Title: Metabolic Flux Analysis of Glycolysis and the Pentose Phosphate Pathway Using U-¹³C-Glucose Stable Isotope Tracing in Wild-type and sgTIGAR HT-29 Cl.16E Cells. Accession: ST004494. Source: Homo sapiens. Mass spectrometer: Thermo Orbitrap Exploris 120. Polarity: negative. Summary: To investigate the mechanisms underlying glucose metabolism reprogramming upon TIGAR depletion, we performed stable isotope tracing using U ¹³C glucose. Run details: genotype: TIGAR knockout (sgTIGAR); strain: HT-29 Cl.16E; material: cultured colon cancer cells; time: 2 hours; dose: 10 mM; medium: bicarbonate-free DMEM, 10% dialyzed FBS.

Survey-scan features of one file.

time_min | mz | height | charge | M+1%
3.59 | 116.929 | 5.5e5 | - | -
3.59 | 227.022 | 2.5e5 | - | -
3.59 | 321.004 | 2.0e5 | - | -
3.60 | 288.054 | 9.7e5 | 1 | 7
3.60 | 324.030 | 8.4e5 | - | -
3.60 | 112.922 | 7.9e5 | - | -
3.60 | 283.030 | 5.3e5 | - | -
3.60 | 221.060 | 3.0e5 | - | -
3.60 | 324.023 | 2.0e5 | - | -
3.60 | 182.857 | 2.0e5 | - | -
3.60 | 288.047 | 1.8e5 | - | -
3.60 | 270.043 | 1.8e5 | - | -
3.60 | 96.922 | 9.6e5 | - | -
3.60 | 483.119 | 5.6e5 | - | -
3.60 | 146.867 | 4.4e5 | - | -
3.60 | 339.056 | 2.5e5 | - | -
3.60 | 519.096 | 2.3e5 | - | -
3.60 | 299.030 | 2.1e5 | - | -
3.60 | 152.937 | 2.0e5 | - | -
3.60 | 447.162 | 5.3e5 | - | -
3.60 | 176.859 | 2.0e5 | - | -
3.60 | 477.099 | 1.8e5 | - | -
3.61 | 194.906 | 1.4e6 | - | -
3.61 | 367.027 | 8.5e5 | - | -
3.61 | 174.861 | 3.8e5 | - | -
3.61 | 169.831 | 3.5e5 | - | -
3.61 | 482.124 | 3.2e5 | - | -
3.61 | 221.842 | 2.8e5 | - | -
3.61 | 179.860 | 2.6e5 | - | -
3.61 | 366.031 | 2.3e5 | - | -
3.61 | 154.916 | 1.9e5 | - | -
3.61 | 388.975 | 1.9e5 | - | -
3.61 | 195.906 | 1.9e5 | - | -
3.61 | 166.837 | 1.4e6 | - | -
3.61 | 168.832 | 8.7e5 | - | -
3.61 | 152.884 | 6.9e5 | - | -
3.61 | 180.860 | 5.8e5 | - | -
3.61 | 212.839 | 4.9e5 | - | -
3.61 | 219.845 | 4.5e5 | - | -
3.61 | 178.859 | 4.3e5 | - | -
3.61 | 257.819 | 3.8e5 | - | -
3.61 | 348.933 | 3.3e5 | - | -
3.61 | 284.775 | 2.9e5 | - | -
3.61 | 154.881 | 2.3e5 | - | -
3.61 | 170.829 | 2.0e5 | - | -
3.61 | 208.935 | 2.0e5 | - | -
3.62 | 270.798 | 1.6e6 | - | -
3.62 | 266.804 | 1.4e6 | - | -
3.62 | 210.842 | 9.8e5 | - | -
3.62 | 164.072 | 6.7e5 | - | -
3.62 | 150.887 | 6.6e5 | - | -
3.62 | 272.795 | 5.9e5 | - | -
3.62 | 134.047 | 4.1e5 | - | -
3.62 | 114.921 | 4.0e5 | - | -
3.62 | 283.081 | 3.8e5 | - | -
3.62 | 326.760 | 3.7e5 | - | -
3.62 | 562.588 | 3.7e5 | - | -
3.62 | 328.757 | 3.6e5 | - | -
3.62 | 239.077 | 3.4e5 | - | -
3.62 | 518.606 | 3.3e5 | - | -
3.62 | 346.932 | 3.0e5 | - | -
3.62 | 275.054 | 2.9e5 | - | -
3.62 | 446.671 | 2.7e5 | - | -
3.62 | 460.648 | 2.6e5 | - | -
3.62 | 516.609 | 2.5e5 | - | -
3.62 | 286.772 | 2.4e5 | - | -
3.62 | 342.934 | 2.0e5 | - | -
3.62 | 618.550 | 1.9e5 | - | -
3.62 | 203.067 | 9.2e5 | - | -
3.62 | 84.951 | 7.1e5 | - | -
3.62 | 208.845 | 6.3e5 | - | -
3.62 | 234.802 | 4.1e5 | - | -
3.62 | 123.048 | 4.0e5 | - | -
3.62 | 118.993 | 3.6e5 | - | -
3.62 | 500.635 | 3.5e5 | - | -
3.62 | 578.562 | 3.5e5 | - | -
3.62 | 520.604 | 3.0e5 | - | -
3.62 | 231.803 | 2.9e5 | - | -
3.62 | 236.799 | 2.8e5 | - | -
3.62 | 221.046 | 2.6e5 | - | -
3.62 | 198.809 | 2.6e5 | - | -
3.62 | 130.051 | 2.4e5 | - | -
3.62 | 202.803 | 2.3e5 | - | -
3.62 | 345.933 | 2.3e5 | - | -
3.62 | 344.932 | 2.3e5 | - | -
3.62 | 233.800 | 2.3e5 | - | -
3.62 | 234.799 | 2.2e5 | - | -
3.62 | 634.524 | 2.0e5 | - | -
3.62 | 98.949 | 2.0e5 | - | -
3.62 | 293.176 | 1.9e5 | - | -
3.62 | 247.104 | 1.9e5 | - | -
3.62 | 236.804 | 1.9e5 | - | -
3.62 | 230.801 | 1.8e5 | - | -
3.63 | 114.056 | 1.2e6 | 1 | 9
3.63 | 132.900 | 9.4e5 | - | -
3.63 | 255.233 | 8.7e5 | 1 | 19
3.63 | 159.041 | 6.1e5 | - | -
3.63 | 168.989 | 5.7e5 | - | -
3.63 | 502.633 | 4.4e5 | - | -
3.63 | 560.591 | 4.3e5 | - | -
3.63 | 211.073 | 3.4e5 | - | -
3.63 | 574.568 | 2.8e5 | - | -
3.63 | 458.651 | 2.5e5 | - | -
3.63 | 506.626 | 2.2e5 | - | -
3.63 | 580.559 | 2.2e5 | - | -
3.63 | 138.890 | 2.1e5 | - | -
3.63 | 186.925 | 2.0e5 | - | -
3.63 | 796.420 | 1.9e5 | - | -
3.63 | 147.045 | 1.9e5 | - | -
3.63 | 154.934 | 1.8e5 | - | -
3.63 | 199.805 | 1.8e6 | 1 | 17
3.63 | 155.866 | 1.1e6 | - | -
3.63 | 170.833 | 6.0e5 | - | -
3.63 | 444.674 | 4.2e5 | - | -
3.63 | 504.630 | 3.5e5 | - | -
3.63 | 558.594 | 3.2e5 | - | -
3.63 | 172.830 | 3.1e5 | - | -
3.63 | 442.677 | 3.0e5 | - | -
3.63 | 564.585 | 2.9e5 | - | -
3.63 | 318.980 | 2.7e5 | - | -
3.63 | 172.843 | 2.3e5 | - | -
3.63 | 324.763 | 2.1e5 | - | -
3.63 | 253.217 | 1.8e5 | - | -
3.63 | 462.645 | 1.8e5 | - | -
3.64 | 153.869 | 1.3e6 | - | -
3.64 | 130.087 | 1.2e6 | - | -
3.64 | 156.912 | 6.4e5 | - | -
3.64 | 253.093 | 5.3e5 | - | -
3.64 | 283.264 | 4.3e5 | - | -
3.64 | 576.565 | 3.7e5 | - | -
3.64 | 828.368 | 1.9e5 | - | -
3.64 | 174.840 | 1.8e5 | - | -
3.64 | 116.072 | 8.5e5 | - | -
3.64 | 104.035 | 4.9e5 | - | -
3.64 | 168.836 | 3.5e5 | - | -
3.64 | 812.394 | 3.1e5 | - | -
3.64 | 177.903 | 2.3e5 | - | -
3.64 | 794.423 | 2.1e5 | - | -
3.64 | 217.003 | 6.4e5 | - | -
3.64 | 281.249 | 3.1e5 | 1 | 27
3.64 | 189.861 | 3.0e5 | - | -
3.64 | 808.400 | 2.2e5 | - | -
3.65 | 810.397 | 2.5e5 | - | -
3.65 | 143.869 | 1.8e5 | - | -
3.65 | 116.929 | 8.2e5 | - | -
3.65 | 116.063 | 2.1e5 | - | -
3.66 | 144.866 | 4.8e5 | - | -
3.66 | 190.859 | 3.3e5 | - | -
3.66 | 146.863 | 2.8e5 | - | -
3.66 | 294.007 | 2.6e5 | - | -
3.66 | 192.856 | 2.6e5 | - | -
3.66 | 295.820 | 2.0e5 | - | -
3.66 | 257.819 | 7.6e5 | - | -
3.66 | 285.002 | 7.3e5 | 1 | 15
3.66 | 219.845 | 6.7e5 | - | -
3.66 | 255.822 | 6.5e5 | - | -
3.66 | 85.004 | 5.2e5 | - | -
3.66 | 259.816 | 2.5e5 | - | -
3.66 | 261.892 | 2.0e5 | - | -
3.67 | 116.972 | 4.9e5 | - | -
3.67 | 221.842 | 4.6e5 | - | -
3.67 | 309.941 | 3.5e5 | - | -
3.67 | 311.938 | 2.3e5 | - | -
3.67 | 119.947 | 1.6e6 | - | -
3.67 | 146.966 | 1.2e6 | - | -
3.67 | 182.930 | 7.6e5 | - | -
3.68 | 121.944 | 5.2e5 | - | -
3.68 | 118.041 | 1.6e6 | - | -
3.69 | 201.025 | 1.4e6 | 1 | 7
3.69 | 179.056 | 6.9e5 | - | -
3.69 | 436.072 | 2.3e5 | - | -
3.69 | 245.043 | 1.8e5 | - | -
3.69 | 116.972 | 9.1e5 | - | -
3.69 | 156.991 | 6.0e5 | - | -
3.69 | 118.970 | 3.1e5 | - | -
3.69 | 143.991 | 2.7e5 | - | -
3.69 | 367.105 | 5.9e5 | 1 | 14
3.69 | 372.122 | 3.9e5 | - | -
3.69 | 248.072 | 2.6e5 | - | -
3.69 | 135.921 | 2.0e5 | - | -
3.70 | 167.066 | 1.4e6 | - | -
3.70 | 112.986 | 1.0e6 | - | -
3.70 | 377.146 | 7.4e5 | - | -
3.70 | 113.024 | 5.1e5 | - | -
3.70 | 112.052 | 3.5e5 | - | -
3.70 | 108.902 | 3.4e5 | - | -
3.70 | 110.899 | 2.5e5 | - | -
3.70 | 413.116 | 1.5e6 | - | -
3.70 | 389.085 | 1.3e6 | - | -
3.70 | 179.056 | 1.0e6 | 1 | 8
3.70 | 75.009 | 6.3e5 | - | -
3.70 | 394.102 | 5.2e5 | - | -
3.70 | 85.004 | 5.2e5 | - | -
3.70 | 407.096 | 3.4e5 | - | -
3.70 | 275.108 | 3.1e5 | - | -
3.70 | 311.098 | 2.7e5 | - | -
3.70 | 83.025 | 2.2e5 | - | -
3.70 | 87.009 | 2.1e5 | - | -
3.70 | 312.927 | 2.0e5 | - | -
3.70 | 72.993 | 1.9e5 | - | -
3.71 | 317.118 | 1.7e6 | - | -
3.71 | 455.163 | 9.0e5 | - | -
3.71 | 116.072 | 8.3e5 | 1 | 9
3.71 | 269.079 | 7.4e5 | - | -
3.71 | 132.946 | 6.9e5 | - | -
3.71 | 286.104 | 6.4e5 | - | -
3.71 | 119.035 | 5.5e5 | - | -
3.71 | 316.121 | 4.3e5 | - | -
3.71 | 333.078 | 4.3e5 | - | -
3.71 | 371.160 | 3.6e5 | - | -
3.71 | 184.073 | 3.0e5 | - | -
3.71 | 313.104 | 3.0e5 | - | -
3.71 | 211.073 | 2.9e5 | 1 | 18
3.71 | 278.118 | 1.8e5 | - | -
3.71 | 234.976 | 1.8e5 | - | -
3.71 | 149.055 | 1.1e6 | - | -
3.71 | 71.014 | 9.5e5 | - | -
3.71 | 90.019 | 8.8e5 | - | -
3.71 | 76.040 | 8.3e5 | - | -
3.71 | 113.024 | 8.0e5 | - | -
3.71 | 100.031 | 7.5e5 | - | -
3.71 | 87.027 | 6.7e5 | - | -
3.71 | 154.062 | 5.5e5 | - | -
3.71 | 85.029 | 5.1e5 | - | -
3.71 | 131.045 | 3.5e5 | - | -
3.71 | 102.046 | 2.6e5 | - | -
3.71 | 131.035 | 1.8e5 | - | -
3.72 | 136.052 | 9.1e5 | - | -
3.72 | 117.038 | 3.2e5 | - | -
3.72 | 183.061 | 3.1e5 | - | -
3.72 | 161.046 | 3.0e5 | - | -
3.72 | 77.015 | 2.0e5 | - | -
3.72 | 134.036 | 1.9e5 | - | -
3.72 | 101.024 | 5.2e5 | - | -
3.73 | 103.022 | 2.1e5 | - | -
3.73 | 201.025 | 1.3e6 | - | -
3.74 | 132.946 | 1.0e6 | - | -
3.74 | 172.001 | 2.3e5 | - | -
3.75 | 238.994 | 1.9e6 | - | -
3.75 | 156.986 | 3.4e5 | - | -
3.75 | 114.056 | 7.3e5 | - | -
3.77 | 114.921 | 2.2e5 | - | -
3.77 | 152.996 | 1.7e6 | - | -
3.77 | 426.877 | 9.5e5 | - | -
3.77 | 622.831 | 6.9e5 | - | -
3.77 | 624.829 | 5.2e5 | - | -
3.78 | 328.900 | 1.5e6 | - | -
3.78 | 533.928 | 3.2e5 | - | -
3.78 | 338.929 | 2.9e5 | - | -
3.78 | 544.904 | 2.1e5 | - | -
3.78 | 982.740 | 6.7e5 | - | -
3.78 | 71.875 | 5.3e5 | - | -
3.78 | 827.859 | 2.3e5 | - | -
3.79 | 330.898 | 7.5e5 | - | -
3.79 | 534.923 | 6.3e5 | - | -
3.79 | 820.783 | 3.8e5 | - | -
3.79 | 396.979 | 3.0e5 | - | -
3.79 | 215.033 | 2.1e5 | - | -
3.79 | 1042.781 | 1.8e5 | - | -
3.79 | 662.767 | 1.8e5 | - | -
3.80 | 130.087 | 8.1e5 | - | -
3.80 | 134.943 | 6.4e5 | - | -
3.80 | 886.762 | 2.7e5 | - | -
3.80 | 983.743 | 1.8e5 | - | -
3.80 | 632.900 | 8.8e5 | - | -
3.80 | 916.762 | 3.5e5 | - | -
3.80 | 299.002 | 3.5e5 | - | -
3.80 | 626.827 | 1.8e5 | - | -
3.81 | 552.894 | 8.1e5 | 1 | 22
3.81 | 1038.783 | 7.8e5 | - | -
3.81 | 428.875 | 6.0e5 | - | -
3.81 | 720.808 | 5.7e5 | - | -
3.81 | 944.804 | 5.3e5 | - | -
3.81 | 650.872 | 1.2e6 | 1 | 17
3.81 | 980.741 | 8.8e5 | - | -
3.81 | 310.934 | 7.9e5 | 1 | 13
3.81 | 846.826 | 7.9e5 | 1 | 23
3.81 | 524.854 | 7.6e5 | - | -
3.81 | 526.852 | 4.6e5 | - | -
3.81 | 201.071 | 4.3e5 | - | -
3.81 | 230.923 | 4.2e5 | - | -
3.81 | 918.760 | 3.7e5 | - | -
3.81 | 494.957 | 3.4e5 | - | -
3.81 | 632.860 | 2.3e5 | - | -
3.82 | 132.946 | 1.8e6 | - | -
3.82 | 728.879 | 1.4e6 | 1 | 23
3.82 | 748.849 | 1.1e6 | 1 | 18
3.82 | 604.865 | 6.9e5 | - | -
3.82 | 1040.782 | 5.8e5 | 1 | 33
3.82 | 112.052 | 4.5e5 | - | -
3.82 | 722.806 | 4.2e5 | - | -
3.82 | 784.788 | 1.7e6 | 1 | 18
3.82 | 408.911 | 9.3e5 | 1 | 12
3.82 | 71.875 | 8.1e5 | - | -
3.82 | 356.941 | 7.6e5 | 1 | 10
3.82 | 82.762 | 4.4e5 | - | -
3.82 | 788.784 | 3.5e5 | - | -
3.82 | 72.097 | 3.2e5 | - | -
3.82 | 93.648 | 2.4e5 | - | -
3.82 | 690.807 | 2.3e5 | - | -
3.82 | 82.984 | 2.0e5 | - | -
3.83 | 202.079 | 1.9e6 | 1 | 17
3.83 | 686.811 | 1.8e6 | 1 | 16
3.83 | 882.765 | 1.5e6 | 1 | 18
3.83 | 588.834 | 1.3e6 | 1 | 15
3.83 | 201.025 | 1.2e6 | - | -
3.83 | 203.087 | 9.8e5 | - | -
3.83 | 454.918 | 9.6e5 | 1 | 15
3.83 | 826.856 | 8.0e5 | - | -
3.83 | 506.888 | 7.6e5 | 1 | 18
3.83 | 818.786 | 5.3e5 | - | -
3.83 | 828.854 | 4.8e5 | - | -
3.83 | 924.833 | 3.9e5 | 1 | 31
3.83 | 490.857 | 3.3e5 | - | -
3.83 | 606.863 | 2.9e5 | - | -
3.83 | 436.906 | 2.9e5 | - | -
3.83 | 984.739 | 2.7e5 | - | -
3.83 | 981.744 | 2.5e5 | - | -
3.83 | 1039.786 | 2.5e5 | - | -
3.83 | 845.831 | 5.8e5 | - | -
3.83 | 142.975 | 4.3e5 | - | -
3.83 | 139.976 | 2.9e5 | - | -
3.83 | 240.992 | 2.2e5 | - | -
3.83 | 1022.809 | 2.2e5 | - | -
3.83 | 312.933 | 2.2e5 | - | -
3.83 | 860.718 | 2.0e5 | - | -
3.83 | 392.880 | 1.9e5 | - | -
3.83 | 338.969 | 6.3e5 | 1 | 16
3.83 | 740.858 | 2.6e5 | - | -
3.84 | 642.881 | 2.3e5 | - | -
3.84 | 410.910 | 2.2e5 | - | -
3.84 | 132.946 | 1.2e6 | - | -
3.84 | 544.904 | 3.5e5 | - | -
3.84 | 446.927 | 3.2e5 | - | -
3.84 | 348.950 | 1.9e5 | - | -
3.85 | 156.987 | 4.7e5 | - | -
3.85 | 250.973 | 4.6e5 | - | -
3.85 | 355.919 | 2.1e5 | - | -
3.85 | 78.959 | 1.8e5 | - | -
3.85 | 128.035 | 1.0e6 | - | -
3.86 | 112.052 | 3.6e5 | - | -
3.86 | 337.974 | 3.8e5 | - | -
3.87 | 89.024 | 1.2e6 | - | -
3.87 | 112.052 | 4.0e5 | - | -
3.87 | 866.791 | 3.6e5 | 1 | 26
3.87 | 964.768 | 2.0e5 | 1 | 32
3.88 | 201.026 | 1.4e6 | - | -
3.88 | 614.928 | 3.6e5 | 1 | 20
3.88 | 712.905 | 2.7e5 | - | -
3.88 | 113.024 | 2.4e5 | - | -
3.88 | 418.974 | 7.1e5 | 1 | 13
3.88 | 159.965 | 4.9e5 | - | -
3.88 | 768.814 | 4.4e5 | 1 | 21
3.88 | 516.951 | 4.1e5 | - | -
3.89 | 320.997 | 7.9e5 | 1 | 11
3.89 | 203.023 | 2.6e5 | - | -
3.89 | 392.937 | 1.9e5 | - | -
3.90 | 92.034 | 6.4e5 | - | -
3.90 | 672.835 | 2.1e5 | 1 | 20
3.90 | 130.087 | 7.0e5 | - | -
3.90 | 161.046 | 6.9e5 | 1 | 8
3.90 | 159.965 | 5.8e5 | - | -
3.90 | 670.837 | 4.8e5 | - | -
3.90 | 223.020 | 4.6e5 | - | -
3.90 | 311.098 | 3.1e5 | - | -
3.90 | 118.041 | 3.0e5 | - | -
3.90 | 259.023 | 2.4e5 | - | -
3.90 | 202.026 | 1.9e5 | - | -
3.91 | 158.989 | 8.7e5 | - | -
3.91 | 399.151 | 7.6e5 | 1 | 17
3.91 | 113.024 | 6.9e5 | - | -
3.91 | 85.029 | 4.3e5 | - | -
3.91 | 112.986 | 3.8e5 | - | -
3.91 | 134.047 | 3.4e5 | - | -
3.91 | 71.014 | 2.5e5 | - | -
3.91 | 409.075 | 2.4e5 | - | -
3.91 | 770.812 | 2.2e5 | - | -
3.91 | 89.024 | 1.3e6 | - | -
3.91 | 167.066 | 3.4e5 | - | -
3.92 | 572.860 | 2.6e5 | - | -
3.92 | 752.840 | 2.2e5 | 1 | 22
3.92 | 221.031 | 1.2e6 | 1 | 8
3.92 | 119.017 | 5.3e5 | 1 | 6
3.92 | 235.974 | 2.7e5 | - | -
3.92 | 83.025 | 2.4e5 | - | -
3.92 | 132.030 | 2.7e5 | - | -
3.94 | 242.044 | 3.4e5 | - | -
3.94 | 117.058 | 1.9e5 | - | -
3.95 | 654.863 | 2.4e5 | - | -
3.96 | 159.965 | 5.4e5 | - | -
3.97 | 85.004 | 4.9e5 | - | -
3.97 | 173.057 | 6.2e5 | 1 | 7
4.00 | 162.940 | 2.7e5 | - | -
4.00 | 116.973 | 3.7e5 | - | -
4.01 | 143.991 | 3.5e5 | - | -
4.01 | 146.966 | 6.2e5 | - | -
4.01 | 154.947 | 3.5e5 | - | -
4.02 | 172.958 | 2.5e5 | - | -
4.02 | 188.010 | 3.0e5 | - | -
4.03 | 131.054 | 6.9e5 | - | -
